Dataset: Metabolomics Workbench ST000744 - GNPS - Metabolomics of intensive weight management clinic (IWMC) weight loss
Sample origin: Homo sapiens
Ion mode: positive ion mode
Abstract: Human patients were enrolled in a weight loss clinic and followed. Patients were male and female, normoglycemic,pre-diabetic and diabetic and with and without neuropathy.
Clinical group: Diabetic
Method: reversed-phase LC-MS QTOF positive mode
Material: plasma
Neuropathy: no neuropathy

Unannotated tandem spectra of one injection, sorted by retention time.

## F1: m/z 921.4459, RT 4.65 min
strong (>30%): 643.2949 921.4459
medium (5-30%): 301.1405

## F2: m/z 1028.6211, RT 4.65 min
strong (>30%): 621.3110 638.3402
medium (5-30%): 565.2474 1028.6143
weak (<5%): 391.2827 509.1844

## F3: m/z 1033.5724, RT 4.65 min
strong (>30%): 413.2661 643.2919 1033.5688

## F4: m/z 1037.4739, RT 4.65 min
strong (>30%): 621.3041 1037.4606
medium (5-30%): 413.2582 417.1517 417.1874 509.1971 565.2427 621.3355 638.3398 645.2960 977.2129
weak (<5%): 415.2605 416.2735 646.2923

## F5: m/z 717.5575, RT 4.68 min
strong (>30%): 184.0725 717.5570
medium (5-30%): 97.0760
weak (<5%): 621.3049 681.5509

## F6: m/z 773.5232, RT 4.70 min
strong (>30%): 153.1387 184.0715 219.1738
medium (5-30%): 153.1015 191.1431 622.3105 756.5033
weak (<5%): 153.0655 185.0765 621.2997 643.2788 643.3132 644.3123 756.5671

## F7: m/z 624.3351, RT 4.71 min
strong (>30%): 511.1887 512.1953 568.2574
medium (5-30%): 223.0525 224.0555 225.0587 280.1190 281.1219 336.1808 337.1850 455.1295 456.1303 510.1928 567.2551

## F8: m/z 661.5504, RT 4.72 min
strong (>30%): 184.0730
weak (<5%): 124.9994 643.5177

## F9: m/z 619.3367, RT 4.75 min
strong (>30%): 337.1482 339.2473 601.4633
medium (5-30%): 470.3764

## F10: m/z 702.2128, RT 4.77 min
strong (>30%): 355.0700 371.1049 643.2933 644.2973 702.2197
medium (5-30%): 184.0725 223.0616 281.0499 297.0800 341.0210 429.0873 445.1200 667.1774
weak (<5%): 267.0010

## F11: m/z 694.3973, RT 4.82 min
strong (>30%): 579.5339 694.3991
medium (5-30%): 74.0975

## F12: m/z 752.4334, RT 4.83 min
strong (>30%): 132.1372 752.4412
weak (<5%): 86.0974 114.1307 132.1163 184.0717 414.2667

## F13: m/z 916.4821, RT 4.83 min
strong (>30%): 621.3081 638.3401
medium (5-30%): 279.1567 565.2545
weak (<5%): 205.0877 509.1827

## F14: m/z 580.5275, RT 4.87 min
strong (>30%): 301.1424 302.1425 527.4843 545.4963 580.5269
medium (5-30%): 119.0840 177.0877 235.2026 279.2278 295.2296 419.3297 429.3019 563.3674 563.5045

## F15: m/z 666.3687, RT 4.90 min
strong (>30%): 666.3743
medium (5-30%): 369.3529 565.2599 621.3105 649.3283
weak (<5%): 371.3290 381.1945 388.3318 482.8394 509.2093 515.3685 603.4305 625.4254 649.2841

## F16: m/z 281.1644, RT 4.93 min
strong (>30%): 149.0224 150.0265 151.0279
medium (5-30%): 206.0875 207.0931 281.1639
weak (<5%): 93.0336 121.0277 122.0309 123.0335

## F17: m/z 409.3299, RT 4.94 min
strong (>30%): 149.0243 150.0257 392.2870
medium (5-30%): 167.0337 168.0389 279.1603 280.1600 409.3319
weak (<5%): 57.0729 59.0636 71.0888 262.1562 367.2451 373.3152

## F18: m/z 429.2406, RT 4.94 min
strong (>30%): 429.2398
medium (5-30%): 165.0885
weak (<5%): 59.0602 88.1127 109.0985 179.0990 205.1220 213.1783 221.0150 412.3643

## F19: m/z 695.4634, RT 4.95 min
strong (>30%): 580.5406 695.4640
weak (<5%): 71.0621 635.4051 678.5184

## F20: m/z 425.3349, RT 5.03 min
strong (>30%): 408.3496 425.3306
medium (5-30%): 59.0606 327.2897 393.3590
weak (<5%): 102.1258

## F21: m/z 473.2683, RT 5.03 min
strong (>30%): 473.2665
medium (5-30%): 59.0615 413.2462 413.2704 417.1602
weak (<5%): 147.0215 147.1187 239.2363 240.2426 283.2572 361.1056 414.2778 455.3933

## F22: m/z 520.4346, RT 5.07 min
strong (>30%): 88.1121 520.4349
medium (5-30%): 386.2959 433.1619 447.2844 502.3545 503.2540 503.2977 503.3185 503.3401 503.4593
weak (<5%): 129.1002 135.0790 184.0679

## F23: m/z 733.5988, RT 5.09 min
strong (>30%): 675.5461
medium (5-30%): 184.0727 733.5993

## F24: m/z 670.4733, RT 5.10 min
strong (>30%): 385.2954 519.3680 653.4418 653.4757 670.4722
medium (5-30%): 119.0838 239.2345 501.3580
weak (<5%): 117.0716 129.0598 135.0772 367.2909 390.3237 467.3764

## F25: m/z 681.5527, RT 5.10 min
strong (>30%): 681.5518
medium (5-30%): 498.4852 621.3110 622.4807
weak (<5%): 468.4708 474.4708 492.4763 509.1858 565.2342 565.2573 639.3054 664.4792

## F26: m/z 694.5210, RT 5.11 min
strong (>30%): 579.5310 694.5186
medium (5-30%): 474.4613 492.4793
weak (<5%): 280.2643 448.7821 654.4177 664.9850 665.4896

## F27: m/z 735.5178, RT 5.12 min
strong (>30%): 677.5521
medium (5-30%): 184.0725 185.0761 676.5503 697.5336
weak (<5%): 186.0781 514.4599 552.4730 617.1812 638.4635 676.4726 705.5085

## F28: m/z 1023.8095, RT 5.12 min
strong (>30%): 675.5463 697.5236
medium (5-30%): 184.0751 514.4772 518.4926 519.4940 638.4181 638.4423 638.4689 676.5486 698.5217 843.6160 1005.6495 1005.6737

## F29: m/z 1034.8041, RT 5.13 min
strong (>30%): 697.5272 1034.7971
medium (5-30%): 514.4635 638.4498 698.5342
weak (<5%): 639.4554

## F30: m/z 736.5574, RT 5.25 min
strong (>30%): 678.5095 736.5590
medium (5-30%): 184.0730
weak (<5%): 540.4808 664.4719

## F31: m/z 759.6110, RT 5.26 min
strong (>30%): 701.5617
medium (5-30%): 184.0723 759.6141

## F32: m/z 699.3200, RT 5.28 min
strong (>30%): 516.4744 639.1797 640.4566
medium (5-30%): 146.9800 184.0678 579.5368 638.4566 640.4847 675.5681

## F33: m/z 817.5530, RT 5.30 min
strong (>30%): 219.1738 817.5472
medium (5-30%): 217.1566 346.1794 564.3423 632.3143 632.3407 688.4047 744.4590 782.5222
weak (<5%): 260.1620 688.3800 759.5492 782.4866

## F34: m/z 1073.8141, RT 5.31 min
strong (>30%): 723.5428 1073.8259
medium (5-30%): 664.4604 724.5472
weak (<5%): 540.4696 665.4889

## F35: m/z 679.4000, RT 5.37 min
strong (>30%): 59.0616 184.0720 621.3477
medium (5-30%): 185.0756 186.0771

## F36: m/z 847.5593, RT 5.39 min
strong (>30%): 847.5661
medium (5-30%): 219.1744 552.3450 770.5113 787.5291 830.5338
weak (<5%): 184.0736 334.1690 574.2661 718.4171 723.5564 749.5549 774.4917 788.5316

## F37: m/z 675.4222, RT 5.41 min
strong (>30%): 184.0721 675.4236
weak (<5%): 617.1832 657.5283

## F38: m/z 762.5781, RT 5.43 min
strong (>30%): 704.5233 762.5800
medium (5-30%): 184.0719

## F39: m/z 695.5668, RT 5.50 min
strong (>30%): 695.5667
medium (5-30%): 512.4932 580.5355 636.4977
weak (<5%): 186.0816 482.4856 488.4836 506.4837 580.1369 693.3430

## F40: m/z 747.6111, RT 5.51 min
strong (>30%): 184.0729 689.5583 747.6039

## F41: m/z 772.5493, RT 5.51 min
strong (>30%): 772.5489
medium (5-30%): 184.0736 712.5438
weak (<5%): 529.4890 653.4628 653.4833 711.5556 713.4180 753.5064

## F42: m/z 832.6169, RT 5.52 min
strong (>30%): 774.5665
medium (5-30%): 184.0714 647.4445 750.5629
weak (<5%): 575.3382 607.4035 647.4858 687.4983 691.4734 725.5496 731.5403 731.5593 749.5739 752.5261

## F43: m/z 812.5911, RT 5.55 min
strong (>30%): 754.5414 812.5933
medium (5-30%): 184.0730
weak (<5%): 752.5232

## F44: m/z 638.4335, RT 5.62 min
strong (>30%): 621.3115 638.4295
medium (5-30%): 88.1135 453.1213 509.1879 565.2527
weak (<5%): 223.0519 271.2033 279.1177 335.1791

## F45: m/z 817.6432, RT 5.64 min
strong (>30%): 730.5347
medium (5-30%): 184.0722 219.1738 576.2721 758.5543 759.5682
weak (<5%): 179.1078 688.3951 744.4800 757.5543 800.5432

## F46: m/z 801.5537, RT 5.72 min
strong (>30%): 219.1742 801.5582
medium (5-30%): 784.5241
weak (<5%): 184.0724 728.4661

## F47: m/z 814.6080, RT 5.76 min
strong (>30%): 756.5531
medium (5-30%): 184.0719 814.6050

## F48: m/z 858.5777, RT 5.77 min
strong (>30%): 184.0717 858.5770
medium (5-30%): 576.3699 756.5318 757.5307 757.5605 757.5815 758.5475 758.6001 800.5466 800.5906 826.6257
weak (<5%): 830.5870 841.5693

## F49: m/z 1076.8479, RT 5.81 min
strong (>30%): 725.5588 1076.8436
medium (5-30%): 666.4824 726.5577
weak (<5%): 542.4927

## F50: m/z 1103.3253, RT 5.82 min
strong (>30%): 666.4717 725.5571 1103.3350
medium (5-30%): 595.4506 726.5397 726.5671 778.5182 778.5397 779.5411
weak (<5%): 542.4782 719.4232 725.6205 778.5728

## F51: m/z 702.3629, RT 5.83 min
strong (>30%): 184.0733
medium (5-30%): 185.0807 685.5257
weak (<5%): 124.9971 308.2950 685.5552

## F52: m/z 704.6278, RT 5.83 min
strong (>30%): 184.0728 185.0752
medium (5-30%): 124.9998 686.5712 702.3355
weak (<5%): 86.0974 184.9625

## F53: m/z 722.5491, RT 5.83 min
strong (>30%): 722.5472
medium (5-30%): 502.5026 520.5062
weak (<5%): 184.0714 280.2648 346.0103 462.7946 462.8146 502.5365 682.4534 693.0101 693.5248 697.4803 720.2533

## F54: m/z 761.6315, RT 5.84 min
strong (>30%): 703.5767
medium (5-30%): 184.0732 761.6287

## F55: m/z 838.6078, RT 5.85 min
strong (>30%): 780.5558 838.6011
medium (5-30%): 184.0724

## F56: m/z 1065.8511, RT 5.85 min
strong (>30%): 703.5774 725.5580 1065.8414
medium (5-30%): 184.0730 704.5789
weak (<5%): 666.4741 725.6068 726.5757

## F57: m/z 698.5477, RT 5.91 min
strong (>30%): 698.5526
medium (5-30%): 264.2691 518.4908
weak (<5%): 88.1115 252.2742 267.2730 272.2563 282.2768 361.2736 506.4955 520.4948 520.5125 536.5077 681.4922

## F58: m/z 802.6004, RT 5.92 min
strong (>30%): 744.5571
medium (5-30%): 184.0728
weak (<5%): 219.1751 619.4709 743.4616

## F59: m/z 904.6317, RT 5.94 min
strong (>30%): 627.5350
medium (5-30%): 341.3047 887.5668

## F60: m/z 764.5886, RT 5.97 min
strong (>30%): 623.5052 706.5440
medium (5-30%): 184.0728 337.2754 579.5384 751.5752

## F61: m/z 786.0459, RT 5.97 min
strong (>30%): 184.0732 786.0458
medium (5-30%): 185.0762 186.0789 645.4859 725.5541 727.4717 743.4675 751.5635 751.5952 752.5768 766.5278 767.5586 776.5614

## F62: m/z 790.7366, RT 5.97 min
strong (>30%): 732.5566
medium (5-30%): 184.0735 369.3517 404.3913 751.5728 752.5827
weak (<5%): 605.5419 607.4684 627.5370 628.5402 649.5130 731.4713 753.5759 763.4506

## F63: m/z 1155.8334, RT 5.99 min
strong (>30%): 751.5762 1155.8387
medium (5-30%): 692.5005 752.5726 778.5366 804.5554
weak (<5%): 693.5134 725.5608 753.5792 754.5560 805.5509 828.5354 828.5801 829.5458

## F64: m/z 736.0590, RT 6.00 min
strong (>30%): 736.0565
medium (5-30%): 184.0722 185.0751 186.0751 522.5203 552.5322 553.5403 676.5258 677.5256 706.5216 732.5448 732.5771
weak (<5%): 520.5214 528.5084

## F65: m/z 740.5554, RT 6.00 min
strong (>30%): 599.5051 740.5643
medium (5-30%): 184.0730 681.5060
weak (<5%): 557.5104 680.4928 726.5724 729.5875

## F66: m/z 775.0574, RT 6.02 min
strong (>30%): 775.0560
medium (5-30%): 502.3222 526.3410 599.4948 717.6047
weak (<5%): 184.0716 546.5329 599.5197 622.9460 708.4532 716.5760 745.5167 755.5293 770.5730

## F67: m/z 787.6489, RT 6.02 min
strong (>30%): 729.5880
medium (5-30%): 184.0724
weak (<5%): 727.5857 728.4679 729.6547

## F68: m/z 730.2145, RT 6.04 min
strong (>30%): 184.0726
medium (5-30%): 185.0758
weak (<5%): 124.9987 712.5865 728.2665

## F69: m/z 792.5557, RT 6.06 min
strong (>30%): 734.5588 792.5632
medium (5-30%): 184.0722 603.5396 733.4813 733.5604
weak (<5%): 185.0748 609.4893 754.5345 755.5464 775.5508

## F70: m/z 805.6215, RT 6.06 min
strong (>30%): 805.6210
medium (5-30%): 184.0728
weak (<5%): 125.0007 621.4937 622.4870 746.4836 782.5648 787.6168 803.9921

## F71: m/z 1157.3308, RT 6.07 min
strong (>30%): 754.5392 828.5527 1157.3207
medium (5-30%): 645.4892 695.4910 752.5818 755.5538 806.5822 808.5725 829.5399
weak (<5%): 571.4692 695.4509 727.6203 830.5784

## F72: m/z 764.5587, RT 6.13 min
strong (>30%): 764.5588
medium (5-30%): 184.0728 623.5027
weak (<5%): 579.5383

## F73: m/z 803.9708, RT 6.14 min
strong (>30%): 184.0725 621.4857 745.4796 782.5681 783.5736
medium (5-30%): 185.0759 599.5021 758.5582 784.5775
weak (<5%): 146.9801 313.2702 489.2526 603.5417 801.9954

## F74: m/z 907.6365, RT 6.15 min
strong (>30%): 630.5536
medium (5-30%): 629.5493 890.5813

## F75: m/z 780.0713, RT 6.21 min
strong (>30%): 184.0734 597.4854 721.4754 758.5674 759.5736 760.5805
medium (5-30%): 146.9813 185.0744 575.5104

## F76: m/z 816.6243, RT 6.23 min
strong (>30%): 758.5718
medium (5-30%): 184.0727 816.6226

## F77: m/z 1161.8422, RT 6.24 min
strong (>30%): 758.5748 759.5765 780.5568 782.5632 783.5676 808.5810 1161.8572
medium (5-30%): 760.5750 781.5413 781.5865 782.5358 782.5875 804.5526 806.5653

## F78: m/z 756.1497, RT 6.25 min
strong (>30%): 184.0729
medium (5-30%): 185.0777

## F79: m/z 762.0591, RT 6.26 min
strong (>30%): 184.0728 185.0758 186.0771
medium (5-30%): 187.0801
weak (<5%): 124.9992 759.1593

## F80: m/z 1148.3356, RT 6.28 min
strong (>30%): 758.5712 780.5479 1148.3357
medium (5-30%): 721.4837 759.5743 781.5546
weak (<5%): 184.0724 597.4894

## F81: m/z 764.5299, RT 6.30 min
strong (>30%): 579.5353 623.5045 764.5383

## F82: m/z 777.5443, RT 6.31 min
strong (>30%): 777.5453
medium (5-30%): 184.0726 478.3254 502.3286 649.4266
weak (<5%): 185.0765 521.3062 575.4966 594.5231 636.5059 737.4479 760.5742 769.5587 775.0626

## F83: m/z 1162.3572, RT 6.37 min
strong (>30%): 758.5724 759.5626 780.5423 784.5781 785.5767 786.5894 807.5751 1162.3561
medium (5-30%): 184.0737 747.5688 760.5776 781.5458 781.5770 785.6091

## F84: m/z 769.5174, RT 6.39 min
strong (>30%): 580.5383
medium (5-30%): 579.5357 752.5518
weak (<5%): 184.0725

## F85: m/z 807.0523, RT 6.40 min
strong (>30%): 184.0728 623.4969 624.5068 747.4888 748.4991
medium (5-30%): 146.9806 601.5200 602.5295
weak (<5%): 550.3234 784.5733

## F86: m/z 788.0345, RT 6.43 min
strong (>30%): 184.0727 185.0754
medium (5-30%): 186.0768
weak (<5%): 124.9991 187.0793 784.5828 785.0867

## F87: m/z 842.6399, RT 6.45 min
strong (>30%): 784.5859
medium (5-30%): 184.0728 842.6382

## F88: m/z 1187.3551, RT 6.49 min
strong (>30%): 784.5813 806.5679 1187.3566
medium (5-30%): 184.0707 623.4987 772.5892 785.5913 807.5518 807.5801
weak (<5%): 755.6054 766.5827 785.6144 807.6032 809.6300

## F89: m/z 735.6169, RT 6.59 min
strong (>30%): 184.0726 185.0755
medium (5-30%): 733.2184
weak (<5%): 124.9994

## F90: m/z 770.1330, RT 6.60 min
strong (>30%): 184.0729
medium (5-30%): 185.0761 186.0774
weak (<5%): 124.9986 768.1355

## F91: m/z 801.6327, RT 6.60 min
strong (>30%): 184.0724 743.5785
medium (5-30%): 185.0770 186.0774 219.1739 741.4937 742.5856 790.5799 799.0475
weak (<5%): 742.5543 772.5829 784.5474 794.5992
